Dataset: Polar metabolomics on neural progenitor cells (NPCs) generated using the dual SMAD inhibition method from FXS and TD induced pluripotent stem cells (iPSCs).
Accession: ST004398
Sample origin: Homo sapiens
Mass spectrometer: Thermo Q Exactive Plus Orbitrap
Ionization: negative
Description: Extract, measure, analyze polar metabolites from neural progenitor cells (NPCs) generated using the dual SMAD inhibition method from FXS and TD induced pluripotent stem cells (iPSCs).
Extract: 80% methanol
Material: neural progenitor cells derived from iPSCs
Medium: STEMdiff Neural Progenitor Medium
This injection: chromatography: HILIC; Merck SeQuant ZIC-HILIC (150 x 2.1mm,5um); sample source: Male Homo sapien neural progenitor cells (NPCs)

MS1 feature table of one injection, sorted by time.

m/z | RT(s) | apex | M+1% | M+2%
230.068 | 143 | 3.6e5 | 4 | -
220.084 | 143 | 3.1e5 | - | -
206.068 | 143 | 2.2e5 | - | -
207.011 | 144 | 1.6e5 | - | -
285.126 | 144 | 3.4e5 | 19 | -
157.086 | 146 | 2.6e5 | - | -
603.263 | 146 | 4.5e5 | 33 | -
556.234 | 146 | 2.0e5 | - | -
319.116 | 146 | 1.8e5 | - | -
115.075 | 147 | 1.1e6 | - | -
112.984 | 147 | 8.7e5 | - | -
149.060 | 147 | 2.8e5 | - | -
333.112 | 147 | 1.9e5 | 27 | 29
313.130 | 147 | 1.6e5 | - | -
115.002 | 147 | 1.5e5 | - | -
306.077 | 147 | 1.5e5 | - | -
135.044 | 148 | 1.2e6 | - | -
213.963 | 148 | 7.3e5 | - | -
240.089 | 148 | 3.7e5 | - | -
216.052 | 148 | 2.3e5 | - | -
141.020 | 148 | 2.0e5 | - | -
192.088 | 148 | 1.9e5 | - | -
163.069 | 148 | 1.9e5 | - | -
186.067 | 148 | 1.8e5 | - | -
117.019 | 150 | 7.8e5 | - | -
124.039 | 150 | 1.7e5 | - | -
179.093 | 150 | 1.6e5 | - | -
163.050 | 150 | 1.5e5 | - | -
233.096 | 151 | 3.1e5 | - | -
124.047 | 151 | 1.8e5 | - | -
205.109 | 151 | 1.7e5 | - | -
96.976 | 151 | 1.7e5 | - | -
172.991 | 153 | 9.0e5 | - | -
178.025 | 154 | 1.4e5 | - | -
134.006 | 156 | 2.8e5 | - | -
171.011 | 156 | 2.3e5 | - | -
357.062 | 156 | 1.9e5 | 30 | -
180.033 | 157 | 2.7e5 | - | -
185.111 | 157 | 1.6e5 | - | -
149.000 | 158 | 7.8e5 | - | -
102.055 | 158 | 1.6e5 | - | -
117.019 | 160 | 6.7e5 | - | -
482.349 | 160 | 2.9e5 | - | -
96.968 | 160 | 1.7e5 | - | -
163.069 | 160 | 1.4e5 | - | -
106.036 | 161 | 3.1e5 | - | -
106.043 | 161 | 2.8e5 | - | -
73.028 | 161 | 2.2e5 | - | -
103.029 | 161 | 1.8e5 | - | -
201.041 | 161 | 1.7e5 | - | -
141.020 | 161 | 1.5e5 | - | -
125.054 | 161 | 1.5e5 | - | -
112.003 | 163 | 2.1e5 | - | -
91.021 | 164 | 4.8e5 | - | -
189.089 | 164 | 1.8e5 | - | -
188.046 | 164 | 1.7e5 | - | -
132.029 | 166 | 3.1e5 | - | -
72.008 | 167 | 1.8e5 | - | -
107.049 | 168 | 3.1e5 | - | -
220.065 | 168 | 1.7e5 | - | -
82.048 | 168 | 1.7e5 | - | -
212.075 | 168 | 1.6e5 | - | -
209.045 | 173 | 1.9e5 | - | -
115.039 | 174 | 7.3e5 | - | -
101.059 | 174 | 6.6e5 | - | -
134.046 | 174 | 3.8e5 | - | -
143.070 | 174 | 1.5e5 | - | -
117.019 | 176 | 9.5e5 | - | -
186.041 | 176 | 3.1e5 | - | -
141.020 | 176 | 2.3e5 | - | -
181.051 | 176 | 2.2e5 | - | -
175.025 | 176 | 2.2e5 | - | -
170.071 | 176 | 2.2e5 | - | -
192.077 | 176 | 2.2e5 | - | -
188.065 | 176 | 2.1e5 | - | -
166.025 | 176 | 2.0e5 | - | -
163.025 | 176 | 2.0e5 | - | -
147.075 | 176 | 1.9e5 | - | -
160.087 | 176 | 1.9e5 | - | -
232.120 | 176 | 1.8e5 | - | -
129.045 | 176 | 1.8e5 | - | -
186.066 | 176 | 1.7e5 | - | -
115.002 | 176 | 1.6e5 | - | -
126.066 | 176 | 1.5e5 | - | -
108.027 | 176 | 1.5e5 | - | -
219.052 | 176 | 1.5e5 | - | -
217.109 | 176 | 1.5e5 | - | -
208.062 | 176 | 1.5e5 | - | -
173.065 | 176 | 1.4e5 | - | -
98.948 | 177 | 2.4e5 | - | -
148.014 | 177 | 1.4e5 | - | -
91.039 | 178 | 1.5e5 | - | -
103.998 | 180 | 1.6e5 | - | -
426.287 | 181 | 5.3e5 | - | -
107.049 | 183 | 3.1e5 | - | -
125.054 | 186 | 1.4e5 | - | -
171.102 | 186 | 1.4e5 | - | -
135.011 | 187 | 9.7e5 | - | -
241.083 | 187 | 7.2e5 | 13 | -
354.053 | 187 | 3.8e5 | - | -
175.098 | 187 | 1.7e5 | - | -
212.075 | 190 | 1.5e5 | - | -
106.048 | 193 | 4.0e5 | - | -
126.935 | 193 | 2.6e5 | - | -
175.025 | 193 | 2.6e5 | - | -
158.081 | 193 | 1.5e5 | - | -
174.041 | 194 | 2.8e5 | - | -
131.060 | 194 | 2.5e5 | - | -
110.071 | 194 | 1.9e5 | - | -
192.041 | 194 | 1.9e5 | - | -
192.077 | 194 | 1.8e5 | - | -
120.032 | 194 | 1.7e5 | - | -
198.041 | 194 | 1.7e5 | - | -
188.046 | 194 | 1.6e5 | - | -
162.041 | 194 | 1.6e5 | - | -
117.020 | 195 | 9.3e5 | - | -
177.041 | 195 | 6.9e5 | - | -
143.035 | 195 | 5.4e5 | - | -
187.073 | 195 | 5.0e5 | - | -
134.046 | 195 | 3.4e5 | - | -
119.048 | 195 | 3.0e5 | - | -
204.052 | 195 | 2.9e5 | - | -
215.057 | 195 | 2.5e5 | - | -
199.081 | 195 | 2.5e5 | - | -
128.932 | 195 | 2.4e5 | - | -
195.067 | 195 | 2.2e5 | - | -
199.098 | 195 | 2.1e5 | - | -
219.052 | 195 | 2.0e5 | - | -
148.087 | 195 | 2.0e5 | - | -
101.982 | 195 | 1.9e5 | - | -
134.059 | 195 | 1.9e5 | - | -
170.071 | 195 | 1.9e5 | - | -
171.030 | 195 | 1.9e5 | - | -
192.088 | 195 | 1.8e5 | - | -
129.045 | 195 | 1.8e5 | - | -
143.082 | 195 | 1.8e5 | - | -
151.025 | 195 | 1.8e5 | - | -
124.039 | 195 | 1.7e5 | - | -
178.025 | 195 | 1.7e5 | - | -
174.086 | 195 | 1.7e5 | - | -
108.027 | 195 | 1.6e5 | - | -
217.109 | 195 | 1.6e5 | - | -
145.015 | 195 | 1.5e5 | - | -
260.115 | 195 | 1.5e5 | - | -
223.083 | 195 | 1.5e5 | - | -
142.050 | 195 | 1.5e5 | - | -
178.081 | 195 | 1.4e5 | - | -
109.003 | 197 | 3.5e5 | - | -
132.029 | 197 | 2.8e5 | - | -
126.066 | 197 | 2.4e5 | - | -
129.029 | 197 | 2.2e5 | - | -
209.067 | 197 | 2.2e5 | - | -
167.045 | 197 | 2.2e5 | - | -
145.059 | 197 | 2.0e5 | - | -
195.052 | 197 | 1.8e5 | - | -
193.036 | 197 | 1.7e5 | - | -
77.013 | 197 | 1.5e5 | - | -
141.020 | 197 | 1.5e5 | - | -
182.963 | 198 | 1.6e5 | - | -
157.086 | 200 | 1.4e5 | - | -
176.038 | 203 | 6.3e5 | - | -
212.075 | 203 | 1.7e5 | - | -
124.047 | 203 | 1.6e5 | - | -
97.039 | 205 | 1.5e6 | - | -
220.101 | 205 | 2.0e5 | - | -
147.075 | 205 | 1.8e5 | - | -
103.029 | 205 | 1.6e5 | - | -
173.065 | 205 | 1.6e5 | - | -
106.048 | 207 | 3.4e5 | - | -
117.054 | 207 | 1.7e5 | - | -
153.981 | 208 | 2.6e5 | - | -
107.049 | 210 | 3.1e5 | - | -
96.976 | 210 | 1.5e5 | - | -
134.046 | 211 | 3.8e5 | - | -
72.008 | 211 | 2.5e5 | - | -
141.020 | 211 | 2.1e5 | - | -
178.081 | 211 | 1.7e5 | - | -
125.054 | 211 | 1.7e5 | - | -
148.087 | 211 | 1.6e5 | - | -
112.014 | 211 | 1.6e5 | - | -
170.071 | 211 | 1.5e5 | - | -
102.055 | 213 | 1.4e5 | - | -
131.009 | 214 | 2.0e5 | - | -
109.051 | 216 | 1.6e5 | - | -
139.069 | 216 | 1.6e5 | - | -
115.002 | 216 | 1.5e5 | - | -
203.001 | 218 | 2.6e5 | - | -
166.061 | 220 | 1.2e6 | - | -
106.043 | 220 | 4.1e5 | - | -
85.003 | 220 | 4.0e5 | - | -
149.082 | 220 | 4.0e5 | - | -
134.046 | 220 | 3.0e5 | - | -
103.029 | 220 | 2.5e5 | - | -
209.067 | 220 | 2.2e5 | - | -
167.045 | 220 | 2.1e5 | - | -
96.019 | 220 | 2.1e5 | - | -
134.059 | 220 | 1.9e5 | - | -
142.061 | 220 | 1.9e5 | - | -
153.041 | 220 | 1.8e5 | - | -
192.052 | 220 | 1.7e5 | - | -
